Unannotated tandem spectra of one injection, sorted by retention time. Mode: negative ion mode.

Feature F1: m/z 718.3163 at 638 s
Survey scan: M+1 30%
312.290 100
313.297 37
126.906 28
552.243 17
716.584 16

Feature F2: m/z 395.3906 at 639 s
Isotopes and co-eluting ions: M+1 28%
395.389 100

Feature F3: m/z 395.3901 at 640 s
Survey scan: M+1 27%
395.391 100

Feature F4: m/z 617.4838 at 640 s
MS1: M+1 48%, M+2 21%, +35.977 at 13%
531.372 100
363.186 99
601.452 83
532.379 50
617.487 42
602.451 36
364.189 32
533.370 16
603.456 14
570.515 11
365.183 10

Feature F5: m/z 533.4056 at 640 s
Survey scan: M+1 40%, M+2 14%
473.385 100
474.388 33
475.385 5

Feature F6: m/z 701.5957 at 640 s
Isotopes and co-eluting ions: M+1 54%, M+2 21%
641.573 100
642.578 85
312.290 28
643.583 17
616.292 7
126.904 7
496.275 7
379.323 7
641.536 7
227.204 6
241.803 6
476.278 5
641.296 5

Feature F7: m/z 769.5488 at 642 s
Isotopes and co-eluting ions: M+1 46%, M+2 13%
769.549 100
126.906 36
708.656 4
708.629 3

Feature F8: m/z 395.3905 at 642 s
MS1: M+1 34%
395.389 100

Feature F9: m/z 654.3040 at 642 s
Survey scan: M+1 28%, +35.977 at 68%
112.986 100
312.293 19
162.982 15

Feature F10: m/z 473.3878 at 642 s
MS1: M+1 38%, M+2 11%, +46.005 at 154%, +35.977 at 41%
473.385 100
299.932 5
219.088 5
388.270 4

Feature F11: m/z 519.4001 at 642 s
473.386 100
474.387 35
423.422 7

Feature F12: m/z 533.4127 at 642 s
473.386 100
474.389 36
475.387 9
474.351 2

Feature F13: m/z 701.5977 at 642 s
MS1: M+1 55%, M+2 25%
641.574 100
642.576 37
643.570 17
312.291 13
496.285 8
313.292 7
456.271 3
253.219 3
666.610 3

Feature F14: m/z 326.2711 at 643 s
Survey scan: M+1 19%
282.279 100

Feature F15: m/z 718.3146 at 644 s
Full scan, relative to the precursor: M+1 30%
312.291 100
313.297 31

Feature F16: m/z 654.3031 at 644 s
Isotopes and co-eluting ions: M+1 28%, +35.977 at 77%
112.986 100
162.982 14
118.992 12
126.904 10
313.285 8

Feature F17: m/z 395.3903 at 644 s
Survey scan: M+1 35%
395.391 100
135.943 11

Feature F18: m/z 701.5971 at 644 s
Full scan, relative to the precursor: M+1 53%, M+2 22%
641.573 100
642.575 49
643.576 22
312.290 20
253.212 4
368.362 3
655.558 3

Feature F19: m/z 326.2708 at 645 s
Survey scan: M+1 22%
282.279 100

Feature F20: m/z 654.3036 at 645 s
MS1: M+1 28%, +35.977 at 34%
162.983 100
118.993 60
312.293 32
112.986 10
221.006 6
155.012 6
195.023 6
545.239 5
313.297 5
313.290 4

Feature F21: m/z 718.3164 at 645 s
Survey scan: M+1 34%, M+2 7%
312.293 100
313.294 20
126.905 10
498.353 8
534.259 6

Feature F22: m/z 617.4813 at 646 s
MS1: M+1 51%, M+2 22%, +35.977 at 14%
363.186 100
601.452 61
531.373 46
602.457 28
532.377 28
617.482 20
364.188 17
365.187 6
321.311 5

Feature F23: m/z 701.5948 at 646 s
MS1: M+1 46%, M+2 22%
641.574 100
642.576 43
312.292 11
643.579 11
516.294 4
313.291 3
643.552 3
456.267 3
616.294 3
496.284 3

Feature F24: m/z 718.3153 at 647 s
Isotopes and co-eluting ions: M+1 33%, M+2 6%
312.291 100
313.298 28
126.906 6
465.263 6

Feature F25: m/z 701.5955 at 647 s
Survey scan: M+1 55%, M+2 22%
641.574 100
642.574 46
312.290 13
643.577 9
516.287 5
456.253 4
333.756 3

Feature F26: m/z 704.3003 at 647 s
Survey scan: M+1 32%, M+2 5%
642.574 100
643.576 73
641.567 27
644.570 22
126.905 17
644.583 16
312.288 13
313.293 11

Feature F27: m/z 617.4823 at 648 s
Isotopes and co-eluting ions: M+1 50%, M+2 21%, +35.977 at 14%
363.184 100
531.372 67
601.452 63
602.456 45
617.478 30
532.374 20
364.191 18
603.456 12
381.194 9
533.377 9

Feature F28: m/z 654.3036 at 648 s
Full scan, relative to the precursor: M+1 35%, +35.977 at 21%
162.983 100
312.292 51
118.993 44
313.298 6
239.015 5
221.005 3

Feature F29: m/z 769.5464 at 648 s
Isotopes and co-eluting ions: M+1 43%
769.549 100
126.905 64
253.220 11
255.237 7
708.652 5

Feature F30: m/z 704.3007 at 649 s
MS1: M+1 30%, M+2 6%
642.576 100
643.578 44
312.294 19
641.574 10
644.572 8
417.776 7

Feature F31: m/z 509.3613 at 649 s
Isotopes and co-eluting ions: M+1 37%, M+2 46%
363.187 100
126.907 58

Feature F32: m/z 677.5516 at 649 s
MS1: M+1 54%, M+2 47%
126.905 100
617.483 82
601.448 58

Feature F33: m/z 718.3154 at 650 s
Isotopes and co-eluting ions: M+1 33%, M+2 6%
312.292 100
313.295 18
578.269 9
598.277 8
241.218 5
126.905 3

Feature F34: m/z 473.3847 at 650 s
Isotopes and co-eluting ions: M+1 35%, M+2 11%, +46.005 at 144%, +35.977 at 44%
473.386 100
219.088 10
387.274 10
457.354 8

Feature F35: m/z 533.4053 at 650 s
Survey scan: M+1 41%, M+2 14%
473.386 100
474.388 37
475.387 7

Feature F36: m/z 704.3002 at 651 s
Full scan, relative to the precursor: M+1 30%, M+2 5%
642.576 100
643.580 59
641.573 30
312.294 21
126.906 21
644.577 18
313.291 12
702.540 11
645.582 8

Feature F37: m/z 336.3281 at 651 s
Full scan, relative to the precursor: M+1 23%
336.328 100
319.301 4

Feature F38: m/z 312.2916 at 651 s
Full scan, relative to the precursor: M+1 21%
312.292 100
264.267 30

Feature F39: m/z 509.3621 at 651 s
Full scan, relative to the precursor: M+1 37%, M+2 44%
509.257 100

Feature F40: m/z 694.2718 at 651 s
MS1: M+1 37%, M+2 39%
126.905 100

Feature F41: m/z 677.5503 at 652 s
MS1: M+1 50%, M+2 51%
126.905 100

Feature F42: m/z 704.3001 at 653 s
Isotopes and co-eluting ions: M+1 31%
642.575 100
643.575 42
312.292 21
641.578 18
126.906 11
644.578 8
256.265 7
702.552 5

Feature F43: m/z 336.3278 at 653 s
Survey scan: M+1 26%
336.327 100

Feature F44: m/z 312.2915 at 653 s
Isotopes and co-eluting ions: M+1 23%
312.289 100
274.881 27
264.272 26
226.032 21
126.908 17
127.052 14

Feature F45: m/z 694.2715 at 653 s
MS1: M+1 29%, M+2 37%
227.201 100
126.904 65

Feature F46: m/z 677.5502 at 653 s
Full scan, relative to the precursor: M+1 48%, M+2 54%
677.448 100

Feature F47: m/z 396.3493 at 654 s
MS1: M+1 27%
336.331 100

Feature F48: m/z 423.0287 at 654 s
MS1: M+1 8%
365.164 100

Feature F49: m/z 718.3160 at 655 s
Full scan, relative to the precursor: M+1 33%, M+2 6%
312.292 100
313.296 15
282.984 3
514.276 2

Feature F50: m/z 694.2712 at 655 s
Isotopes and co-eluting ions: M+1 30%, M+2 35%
126.907 100

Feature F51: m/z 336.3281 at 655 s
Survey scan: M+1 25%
336.327 100
126.905 6

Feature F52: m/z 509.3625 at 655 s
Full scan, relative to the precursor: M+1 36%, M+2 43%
363.185 100
490.039 73

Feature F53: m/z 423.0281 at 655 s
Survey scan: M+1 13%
423.423 100

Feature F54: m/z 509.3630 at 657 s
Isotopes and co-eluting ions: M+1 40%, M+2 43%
363.189 100

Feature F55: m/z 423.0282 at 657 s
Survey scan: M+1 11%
423.420 100

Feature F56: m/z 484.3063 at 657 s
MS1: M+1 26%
312.292 100
105.071 64

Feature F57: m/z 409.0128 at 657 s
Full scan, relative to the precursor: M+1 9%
389.253 100
391.259 66
390.255 50

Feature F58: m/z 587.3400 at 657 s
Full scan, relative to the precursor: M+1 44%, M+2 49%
533.352 100
534.353 54
255.237 26
112.984 23

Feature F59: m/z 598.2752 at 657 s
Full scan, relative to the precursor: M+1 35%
533.351 100
534.356 45
535.348 23
578.281 6
534.278 6

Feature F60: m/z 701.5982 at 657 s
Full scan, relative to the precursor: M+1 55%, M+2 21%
641.575 100
642.578 43
312.290 19
126.905 11
643.581 10
654.603 4
281.246 3
642.634 3

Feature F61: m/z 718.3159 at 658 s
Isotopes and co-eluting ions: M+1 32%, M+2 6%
312.291 100
313.294 21

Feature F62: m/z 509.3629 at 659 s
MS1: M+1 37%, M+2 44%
509.257 100

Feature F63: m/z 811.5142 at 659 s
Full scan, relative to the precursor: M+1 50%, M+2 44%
811.514 100
126.906 27
227.200 15

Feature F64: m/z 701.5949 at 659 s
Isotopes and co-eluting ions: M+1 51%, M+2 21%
641.575 100
642.577 52
312.292 27
643.578 14
126.905 11
313.290 3
284.999 3
654.598 3

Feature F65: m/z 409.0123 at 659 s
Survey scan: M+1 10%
389.255 100
390.261 92

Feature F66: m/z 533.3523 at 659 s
473.385 100
474.388 37
475.387 10
533.355 8
476.389 3

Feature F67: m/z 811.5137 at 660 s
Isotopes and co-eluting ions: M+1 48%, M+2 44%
811.513 100
126.906 26
161.103 15
330.294 10
103.004 9

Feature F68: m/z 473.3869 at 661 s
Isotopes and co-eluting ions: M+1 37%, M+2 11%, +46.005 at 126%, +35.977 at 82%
473.386 100
219.090 16
457.351 6
458.359 5
220.088 4

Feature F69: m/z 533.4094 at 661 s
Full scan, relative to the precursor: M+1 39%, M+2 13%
473.386 100
474.388 30
475.385 9

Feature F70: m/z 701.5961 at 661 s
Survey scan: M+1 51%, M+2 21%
641.574 100
642.577 50
643.577 12
312.290 11
126.904 8
654.608 8
655.609 7
479.546 3

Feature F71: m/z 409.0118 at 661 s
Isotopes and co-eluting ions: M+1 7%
389.255 100
391.232 31
281.244 30

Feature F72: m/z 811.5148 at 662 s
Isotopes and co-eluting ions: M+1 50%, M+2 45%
811.514 100
126.905 20
161.101 12
547.787 9
303.236 8
227.200 7

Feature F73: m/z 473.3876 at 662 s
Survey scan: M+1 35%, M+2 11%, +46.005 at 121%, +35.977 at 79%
473.386 100
387.274 12
457.354 12
219.089 9
264.087 5

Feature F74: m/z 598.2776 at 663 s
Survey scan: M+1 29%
533.351 100
534.357 36
535.358 22
535.339 13
282.980 10
126.904 7
536.343 7
124.991 6
483.402 6
484.570 5
578.273 5

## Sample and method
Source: Asparagopsis taxiformis
Acquired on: Bruker timsTOF
Preparation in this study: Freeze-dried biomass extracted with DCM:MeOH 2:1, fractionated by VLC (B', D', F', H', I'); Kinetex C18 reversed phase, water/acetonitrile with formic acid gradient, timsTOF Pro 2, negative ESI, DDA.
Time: Spring
Material: gametophyte thalli
Sampling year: 2023
Sample: sample source: sample; fractiontype: I'
Dataset: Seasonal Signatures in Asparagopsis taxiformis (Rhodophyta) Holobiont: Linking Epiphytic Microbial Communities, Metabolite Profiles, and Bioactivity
